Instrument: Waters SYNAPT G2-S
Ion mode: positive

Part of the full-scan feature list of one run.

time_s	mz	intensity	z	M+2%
46	130.002	1.5e2	-	-
47	173.073	2.3e2	-	-
47	159.963	1.5e2	-	-
47	173.925	1.5e2	-	-
47	184.878	1.4e2	-	-
47	152.973	1.1e2	-	-
48	127.972	4.2e2	-	-
48	151.916	3.1e2	-	-
48	140.063	1.9e2	-	-
48	136.070	6.9e1	-	-
49	183.106	3.2e2	-	-
49	142.960	3.1e2	-	-
49	184.989	2.0e2	-	-
49	136.915	2.0e2	-	-
49	90.971	1.0e2	-	-
49	177.943	9.6e1	-	-
50	127.974	2.8e2	-	-
50	166.954	2.5e2	-	-
50	246.861	2.2e2	-	-
50	208.940	1.6e2	-	-
50	144.976	1.2e2	-	-
51	209.977	1.3e2	-	-
51	111.084	6.9e1	-	-
53	307.860	1.3e2	-	-
53	217.854	1.1e2	-	-
55	114.966	1.9e2	-	-
55	135.985	1.2e2	-	-
56	184.882	2.7e2	-	-
56	429.246	2.5e2	-	-
56	272.879	1.7e2	-	-
56	172.128	1.6e2	-	-
56	138.967	1.1e2	-	-
56	86.946	1.0e2	-	-
56	114.957	2.5e2	-	-
56	219.929	1.4e2	-	-
56	194.116	1.3e2	-	-
56	168.949	8.1e1	-	-
58	131.923	3.3e2	-	-
58	94.958	2.6e2	-	-
58	222.956	1.4e2	-	-
